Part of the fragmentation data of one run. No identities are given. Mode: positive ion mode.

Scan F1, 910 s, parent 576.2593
104.0841/100
184.0680/70
159.0820/16
86.0950/14
517.2260/11
379.2810/10
393.2180/10
558.3300/9
281.9370/9
520.2890/8
313.9471/8
87.0700/7
263.1950/7
89.0331/7
133.1120/5
337.0740/5
258.1260/4
272.1711/4
282.2600/4
131.0441/4
291.2050/4
476.3170/3
499.3451/3
271.8090/3
71.0361/3
281.0410/3
315.2980/3
121.1430/3

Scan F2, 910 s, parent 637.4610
184.1370/100
581.2571/92
88.9691/92
520.2820/83
133.0310/53
525.1340/53
89.9711/37
104.1330/35
134.1300/34
87.0741/32
291.2341/29
247.2670/28
71.0290/27
293.2920/27
619.3890/25
119.1400/24
620.4070/23
96.0940/20
114.0550/18
176.1051/17
262.0960/17
135.0620/17
469.2320/17
123.0291/17
121.0150/15
167.1250/15
90.9630/14
177.0671/14

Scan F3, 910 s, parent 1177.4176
483.2890/100
104.1241/68
542.3530/33
971.6670/20
86.1080/13
914.0120/12
502.5770/12
486.4470/11
620.0171/11
184.0480/10
207.0780/9
1088.4930/8
499.0100/7
980.5070/7
645.0900/6
507.4431/6
192.8210/6
96.8901/6
484.6530/6
1040.2990/5
391.1660/5
945.4740/4
202.0260/4

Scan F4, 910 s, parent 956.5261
104.1001/100
483.3201/94
542.1160/61
542.4550/55
86.0431/19
146.9771/17
687.7180/16
473.0191/13
412.2810/12
425.3320/12
619.8070/11
745.4530/11
378.2191/9
669.4000/9
84.8881/8
293.1740/7
911.1320/7
854.7980/7
913.1010/7
338.1420/7
522.3430/7
310.8690/7
507.3360/7
477.2291/6
485.3800/6
831.3210/6
589.4901/6
544.0120/6

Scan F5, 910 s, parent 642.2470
225.9680/100
624.2100/81
502.3410/72
86.0830/51
481.2580/51
503.2280/50
289.0160/48
306.1230/47
184.0240/45
305.8020/42
502.8570/35
521.0790/29
166.8260/22
547.2100/21
243.0061/20
123.9540/19
147.1150/17
339.2800/17
491.1320/17
290.0271/16
89.0360/16
625.3020/16
465.2081/16
260.8461/15
624.8190/14
540.3401/13
70.9520/13
246.9321/12

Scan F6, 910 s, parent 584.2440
104.1411/100
184.0271/94
345.2120/59
293.9701/33
86.1070/30
371.1430/30
267.9700/30
525.2240/26
88.9790/25
448.3260/23
510.1350/23
461.2621/20
328.2381/18
554.1591/17
87.0130/15
329.0251/14
312.1210/13
327.3310/13
513.3360/12
485.4020/12
324.0310/12
326.9860/12
133.0151/10
566.3550/10
554.4921/10
270.0230/9
216.0400/8
292.8000/8

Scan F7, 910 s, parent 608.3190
130.0721/100
591.0380/52
184.0670/47
131.0870/42
112.0180/22
87.0740/19
86.0810/10
112.9491/9
68.9380/9
225.1421/8
590.1010/7
552.2900/6
239.2351/6
590.4120/5
225.9950/4
299.0531/4
549.3180/4
89.1180/4
221.1260/4
547.0490/4
367.2811/4
295.1160/4
555.6060/3
239.9010/3
88.0070/3
222.0671/3
166.9271/3
419.1471/3

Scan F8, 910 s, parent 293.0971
123.0311/100
257.2101/45
101.0810/44
149.0591/30
275.1740/23
237.1171/16
109.0880/15
135.1091/15
197.0260/14
56.9711/14
81.0600/14
201.1910/12
163.1450/11
121.0270/10
107.1300/10
83.0830/10
69.0510/9
70.9760/8
111.0861/8
191.1600/7
177.1591/7
164.9740/7
217.0240/7
219.0500/6
119.1571/6
85.0100/6
147.1581/6
137.0631/6

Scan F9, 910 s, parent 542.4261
483.5140/100
483.0610/65
147.0551/19
439.3680/3
359.3781/3

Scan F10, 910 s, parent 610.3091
543.3090/100
484.3070/87
104.0751/78
355.9880/64
355.0280/53
483.3110/18
284.8980/17
299.0540/14
221.1070/14
105.0971/13
72.9990/12
285.9940/12
356.3911/11
239.1521/11
484.7691/9
542.3160/8
240.0321/8
402.1650/8
147.0700/8
462.2390/8
299.7480/7
555.3481/7
415.0180/7
86.0570/7
166.9401/6
420.0871/6
300.1700/6
148.9440/6

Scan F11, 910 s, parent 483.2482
146.8770/100
184.0811/95
104.1230/84
338.3200/67
185.0981/39
186.0720/31
105.1140/24
466.3441/23
285.2300/18
440.1730/17
202.1420/16
147.9451/12
360.2981/12
412.6980/11
440.4920/10
81.0520/9
102.1100/9
335.1620/9
337.2410/8
106.1311/8
177.0540/8
216.0991/7
133.1061/6
392.2210/6
95.1240/5
85.0281/5
89.0750/5
88.0310/5

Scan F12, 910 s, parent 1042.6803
184.0110/100
522.3340/69
521.3380/68
185.0370/36
520.4110/35
523.3210/30
186.0830/13
504.3990/12
503.2790/11
502.3080/7
505.3550/6
483.2321/5
106.1340/5
258.0500/3
542.2371/3
503.6820/3
87.0340/3
124.9081/3
187.0230/2
339.2250/2

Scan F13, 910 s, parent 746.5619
89.0590/100
133.0510/81
184.0160/32
70.9991/28
177.1040/26
85.0100/21
87.0350/10
72.9850/8
116.9850/8
131.0470/7
483.3260/7
97.1020/6
99.0830/6
83.0441/5
104.1030/5
728.3560/5
221.1510/4
520.2170/4
547.3981/3
729.6840/3
102.0590/3
304.1020/3
111.0590/3
482.9911/3
282.9780/3
127.1320/2
315.1670/2
485.1990/2

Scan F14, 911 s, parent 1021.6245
520.3610/100
184.0341/50
104.0801/41
502.3680/17
86.1190/5
520.9800/3

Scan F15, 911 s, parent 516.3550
457.2740/100
103.0630/43
291.2271/18
247.1750/17
102.1011/14
147.0511/14
481.3820/13
315.1851/11
133.0470/11
165.1060/11
71.0120/9
121.0831/9
184.0271/9
86.0780/8
85.0980/7
311.2240/7
87.0410/7
163.0470/6
191.1120/6
227.0720/5
373.3651/5
209.1301/5
372.9980/5
355.1680/5
441.2640/4
135.0791/4
57.0440/3
131.0831/3

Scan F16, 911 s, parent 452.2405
183.9711/100
104.1200/82
434.3170/18
311.2920/16
86.0571/7
89.0700/5
133.1050/3
258.1701/3
56.9771/3
269.1481/2
60.0070/2

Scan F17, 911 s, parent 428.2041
203.1300/100
204.1151/57
184.0070/32
139.0921/30
185.1091/27
71.0350/24
104.0701/21
186.1040/16
56.9360/15
121.1510/15
140.1110/14
393.2710/13
102.9570/12
267.1100/9
122.0630/7
72.0230/5
81.0620/4
148.9860/4
84.9860/4
97.0350/3
157.0540/3
299.2580/3
147.0110/3
410.1660/3
86.0770/3
69.0360/2
88.1030/2
167.1091/2

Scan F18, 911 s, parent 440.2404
184.0551/100
104.1200/76
422.2671/19
86.0950/6
101.9871/5
88.9390/4
71.0190/4
258.0540/4
88.0900/3
133.0790/3
184.9920/2
257.1170/2

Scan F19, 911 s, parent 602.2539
104.0510/100
267.9490/65
542.2241/41
321.9351/36
483.1660/33
184.0440/26
584.2681/24
327.1601/23
102.0910/22
294.0490/21
345.0601/21
371.2650/18
345.3780/18
88.9891/16
329.1680/14
554.2540/13
133.0691/13
324.1150/11
510.1641/9
200.9940/8
262.7511/8
327.9320/8
284.0130/8
303.1761/7
488.1360/7
499.3060/7
240.0840/7
347.3531/7

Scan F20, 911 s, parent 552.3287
184.0181/100
104.1330/71
185.0370/25
535.4060/20
240.0970/8
86.0070/8
222.0780/8
238.9590/6
297.1081/5
221.0960/5
298.0360/5
412.2770/5
223.0781/5
148.9690/4
241.1510/4
166.8981/4
510.2680/4
226.0480/4
225.0520/4
223.9760/4
300.1140/4
301.1240/4
517.2300/3
120.9590/3
227.0121/3
228.0760/3
242.0930/3
88.9930/3

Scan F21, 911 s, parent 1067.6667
184.1120/100
104.1281/42
520.4171/41
548.3381/17
86.1020/8
502.2690/6
484.1750/6
183.7780/4
483.3270/3
566.6021/2
124.9910/2

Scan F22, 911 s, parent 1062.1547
483.2141/100
484.1971/74
543.3310/51
183.9561/20
485.2461/16
542.4360/16
86.0901/13
544.5920/9
105.0870/8
544.2020/8
484.6650/8
526.3050/7
520.2131/6
338.3720/5
531.6620/4
616.6640/4
415.7200/4
566.2621/3
194.0230/3
337.9760/3
520.6280/3
532.5031/3
534.1450/3
319.3611/3
206.1681/3
535.6320/3
861.1520/3
533.2710/3

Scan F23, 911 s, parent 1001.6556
184.1151/100
482.3951/75
520.3740/72
502.3360/15
464.3340/14
86.0100/8
258.0861/3
521.0240/2

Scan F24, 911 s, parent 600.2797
133.0680/100
89.0500/89
483.3590/86
104.0920/71
542.4300/63
183.9570/40
177.0060/36
85.1021/33
71.0820/28
415.1440/14
327.2710/14
86.0200/14
83.0931/10
86.9650/9
544.1890/8
185.1170/8
541.2601/7
221.0801/6
313.1161/5
415.6930/5
135.1550/4
340.2770/4
216.1190/4
417.1800/4
99.1050/4
146.9780/4
117.0970/4
282.9100/3

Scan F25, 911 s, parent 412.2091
183.9281/100
104.0510/82
133.0360/52
185.0670/52
105.1330/37
129.0831/20
395.0520/12
86.0930/10
83.0520/7
119.1440/7
110.9900/7
70.9950/6
85.0430/6
80.9920/6
135.0571/5
87.0471/4
313.1700/4
68.9451/4
94.9940/4
188.9911/4
202.1631/3
336.2890/3
261.0970/3
367.0981/3
123.0890/3
395.4630/3
130.9850/3
57.0440/3

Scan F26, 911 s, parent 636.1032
114.0810/100
581.2491/72
96.0150/67
184.0250/36
520.3431/30
619.0781/26
119.0990/25
261.9890/18
133.0660/18
70.1041/16
135.0790/16
140.1181/15
524.9630/14
619.4190/13
393.2890/12
79.0150/11
443.3781/10
325.7800/10
579.4450/9
203.1971/9
141.0990/8
486.0641/8
525.3240/8
87.9871/8
182.9210/8
123.1281/8
522.9601/8
469.7910/8

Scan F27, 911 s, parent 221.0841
148.9870/100
73.0201/20
91.0300/19
93.0551/13
208.9750/12
69.0970/10
57.0790/9
176.9920/9
121.0890/8
75.0151/8
83.0210/6
107.1330/6
205.1100/6
97.0750/6
94.9921/6
181.1171/5
139.0280/5
167.0450/5
109.1410/5
54.9511/4
153.1290/4
135.0741/4
81.0050/4
125.1661/3
91.9920/3
42.9731/3
89.0780/3
71.0090/3

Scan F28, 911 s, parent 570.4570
184.0491/100
104.0390/69
185.1100/23
553.4091/15
86.0551/8
147.0430/4
133.0460/4
512.2601/4
89.0430/3
59.9600/3
388.3000/2
366.1950/2

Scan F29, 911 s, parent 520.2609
104.9470/100
502.5150/34
184.0660/17
337.4090/14
258.2490/13
105.8671/12
443.4330/5
125.9470/4
103.8470/2

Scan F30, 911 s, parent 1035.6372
483.2580/100
457.2600/78
542.2770/49
516.2870/36
147.0341/12
542.7760/7
86.0900/7
184.0981/5
311.0020/4
228.0610/3
484.1620/3
458.1170/3
455.1381/3
357.1110/2
337.0560/2
492.1920/2
543.4840/2
311.3050/2
441.0550/2

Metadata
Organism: Homo sapiens
Mass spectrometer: Orbitrap Eclipse
Material: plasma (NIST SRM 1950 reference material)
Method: MS/MS in quadrupole linear ion trap
Project: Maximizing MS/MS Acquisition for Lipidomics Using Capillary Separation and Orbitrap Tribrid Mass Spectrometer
